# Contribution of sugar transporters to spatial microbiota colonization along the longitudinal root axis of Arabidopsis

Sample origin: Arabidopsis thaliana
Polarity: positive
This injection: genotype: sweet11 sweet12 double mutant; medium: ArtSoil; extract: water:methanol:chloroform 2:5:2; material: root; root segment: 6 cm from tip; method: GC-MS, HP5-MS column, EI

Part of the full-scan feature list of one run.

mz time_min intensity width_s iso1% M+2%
191.1 5.15 1.2e4 2 - -
160.0 5.15 3.0e3 1 - -
89.0 5.15 7.3e3 2 - -
158.9 5.16 3.3e3 1 - -
68.0 5.16 2.3e3 2 - -
121.9 5.16 2.2e3 1 - -
100.0 5.16 1.4e4 1 - -
115.0 5.16 1.3e4 1 - -
121.0 5.16 1.3e4 1 - -
117.0 5.16 1.2e4 1 - -
91.0 5.16 1.2e4 1 - -
103.0 5.16 1.1e4 2 - -
96.5 5.16 9.0e3 1 - -
141.0 5.16 8.2e3 1 - -
71.0 5.16 8.1e3 2 - -
99.0 5.16 8.1e3 1 - -
139.0 5.16 7.8e3 1 - -
119.0 5.16 7.5e3 2 - -
87.0 5.16 7.2e3 2 - -
109.0 5.16 6.4e3 1 - -
102.0 5.16 6.3e3 2 - -
123.0 5.16 6.0e3 1 16 -
105.0 5.16 6.0e3 2 - -
61.0 5.16 6.0e3 2 - -
101.0 5.16 5.1e3 2 - -
113.0 5.16 4.0e3 1 - -
116.0 5.16 3.9e3 2 - -
85.0 5.16 3.8e3 2 - -
65.0 5.16 3.4e3 2 - -
114.0 5.16 2.6e3 2 - -
84.0 5.16 2.4e3 2 - -
158.0 5.16 2.3e3 1 - -
125.0 5.16 2.3e3 1 - -
144.0 5.16 2.3e3 2 - -
142.0 5.16 1.9e3 1 - -
237.1 5.16 4.0e3 1 21 18
120.0 5.16 3.1e3 2 - -
89.0 5.20 5.9e3 1 - -
159.0 5.20 2.3e3 2 - -
84.0 5.22 3.2e3 2 - -
221.1 5.23 8.2e3 1 24 -
235.0 5.23 5.1e3 1 25 14
140.1 5.24 3.4e3 4 - -
157.0 5.24 1.7e3 2 - -
92.0 5.25 1.9e3 2 - -
223.0 5.25 1.7e3 1 18 -
155.1 5.26 5.4e3 5 - -
154.1 5.26 4.7e3 5 - -
173.0 5.26 3.8e3 1 - -
117.0 5.27 8.5e3 2 - -
83.0 5.27 1.6e3 2 - -
191.0 5.28 1.4e4 1 21 -
105.0 5.28 4.3e3 2 - -
204.1 5.33 5.9e3 1 - -
189.0 5.33 2.5e3 1 - -
159.1 5.33 1.5e4 1 - -
129.0 5.33 2.2e3 2 - -
116.0 5.34 5.4e3 2 - -
160.0 5.34 3.2e3 2 - -
63.0 5.34 1.5e4 2 - -
100.0 5.34 1.1e4 1 - -
112.0 5.34 7.1e3 1 - -
97.0 5.34 6.5e3 1 - -
198.0 5.34 5.5e3 1 - -
92.0 5.34 5.2e3 1 - -
228.0 5.34 3.5e3 1 - -
62.0 5.34 3.4e3 1 - -
220.1 5.35 3.6e3 1 - -
119.1 5.38 1.4e4 1 - -
104.0 5.38 1.2e4 1 - -
123.0 5.38 1.1e4 1 - -
156.0 5.38 9.2e3 1 - -
96.0 5.38 6.9e3 1 - -
61.0 5.38 6.7e3 2 - -
87.0 5.38 6.0e3 2 - -
124.0 5.38 4.7e3 1 - -
181.0 5.38 2.9e3 1 21 -
111.0 5.38 2.9e3 1 - -
95.0 5.38 1.7e3 2 - -
157.0 5.38 1.5e4 1 10 -
177.1 5.38 1.2e4 1 12 8
216.0 5.38 1.0e4 1 18 8
125.0 5.38 9.9e3 1 - -
137.0 5.38 8.6e3 1 13 -
117.0 5.38 6.4e3 4 - -
105.0 5.38 5.7e3 3 - -
231.0 5.38 4.9e3 1 15 6
101.0 5.40 4.2e3 7 - -
251.0 5.41 3.5e3 1 - -
178.9 5.41 1.8e3 1 - -
249.0 5.42 7.2e3 1 - -
193.0 5.42 5.2e3 3 18 10
266.9 5.42 2.6e3 1 26 14
95.0 5.42 2.5e3 2 - -
161.0 5.42 2.5e3 1 - -
250.0 5.42 2.2e3 1 - -
163.0 5.42 1.7e3 1 - -
225.1 5.42 1.7e3 1 - -
189.0 5.42 1.1e4 1 - -
159.1 5.42 6.1e3 1 - -
174.0 5.42 4.7e3 1 - -
115.0 5.42 3.6e3 4 - -
247.0 5.42 2.7e3 1 - -
189.9 5.42 2.6e3 1 - -
140.0 5.42 2.5e3 1 - -
145.0 5.42 2.0e3 2 - -
85.0 5.42 2.0e3 2 - -
160.0 5.42 7.2e3 1 - -
99.0 5.47 2.4e3 2 - -
132.0 5.48 1.5e4 1 - -
89.0 5.48 5.2e3 1 - -
119.0 5.48 3.1e3 2 - -
121.0 5.51 2.7e3 2 16 -
155.0 5.53 7.0e3 1 14 9
81.0 5.53 5.6e3 2 - -
96.0 5.53 2.3e3 2 - -
235.1 5.54 6.6e3 1 25 13
89.0 5.54 4.0e3 3 - -
160.9 5.54 2.3e3 2 - -
117.1 5.55 9.6e3 1 - -
83.0 5.58 2.6e3 2 - -
128.0 5.58 8.1e3 1 - -
129.0 5.58 1.8e3 5 - -
85.0 5.59 1.7e3 4 - -
84.1 5.61 3.4e3 3 - -
95.0 5.62 1.6e3 2 - -
207.0 5.62 1.0e4 3 23 13
144.0 5.64 1.7e3 2 - -
249.0 5.64 5.9e3 2 - -
267.0 5.64 2.2e3 1 28 18
157.0 5.64 1.6e3 2 15 -
265.0 5.64 9.0e3 1 - -
191.0 5.64 5.1e3 2 - -
266.0 5.64 2.8e3 1 - -
193.0 5.64 2.4e3 2 - -
205.0 5.64 2.0e3 1 - -
251.0 5.64 1.9e3 1 - -
249.9 5.64 1.9e3 1 - -
124.9 5.65 1.7e3 1 - -
117.0 5.68 4.5e3 2 - -
159.9 5.73 1.8e3 1 - -
167.0 5.75 2.3e3 1 - -
154.9 5.75 2.0e3 2 - -
163.0 5.75 1.7e3 1 - -
207.0 5.75 1.0e4 2 24 14
113.1 5.77 2.7e3 2 - -
84.0 5.78 1.7e3 2 - -
87.0 5.81 4.2e3 2 - -
71.1 5.81 3.8e3 2 - -
99.1 5.81 6.1e3 1 - -
98.1 5.81 4.6e3 2 - -
129.1 5.81 3.6e3 2 - -
190.1 5.81 3.2e3 4 - -
83.0 5.81 2.4e3 2 - -
116.0 5.83 2.2e3 4 - -
103.0 5.84 1.3e4 3 - -
133.0 5.84 1.0e4 2 - -
206.1 5.84 4.4e3 1 - -
250.9 5.84 3.0e3 1 - -
101.0 5.84 2.5e3 6 - -
220.1 5.84 1.9e3 1 - -
221.0 5.84 2.2e3 2 - -
150.9 5.86 2.6e3 2 - -
136.0 5.86 7.0e3 2 16 5
150.0 5.86 4.8e3 2 - -
175.1 5.87 1.3e4 1 19 6
86.0 5.87 5.9e3 3 - -
160.1 5.87 3.9e3 1 18 -
129.1 5.88 2.3e3 2 - -
219.1 5.88 3.0e3 1 - -
115.0 5.88 2.9e3 2 - -
241.0 5.94 3.1e3 1 13 -
120.0 5.94 2.9e3 1 - -
197.0 5.94 2.9e3 2 19 -
122.0 5.95 1.1e4 1 15 -
97.0 5.95 4.8e3 2 - -
83.0 5.95 2.3e3 2 - -
92.0 5.95 2.3e3 2 - -
138.0 5.95 1.7e3 1 - -
98.0 5.95 1.7e3 2 - -
136.0 5.95 8.3e3 2 - -
137.0 5.95 3.6e3 1 - -
67.0 5.95 2.3e3 3 - -
95.0 5.95 2.2e3 2 - -
84.0 5.95 1.6e3 2 - -
181.0 5.96 3.7e3 2 - -
112.0 5.96 2.0e3 2 - -
145.0 5.97 1.9e3 2 - -
193.0 5.97 1.5e4 1 19 12
133.0 5.97 1.3e4 1 - -
189.0 5.97 1.3e4 1 22 -
177.0 5.97 8.9e3 1 - -
265.0 5.97 8.1e3 1 31 17
119.0 5.97 5.0e3 1 - -
249.0 5.97 4.2e3 1 29 17
211.0 5.97 4.1e3 1 14 -
140.0 5.97 3.0e3 2 - -
175.0 5.97 3.0e3 1 - -
179.0 5.97 2.6e3 1 - -
177.9 5.97 2.1e3 1 - -
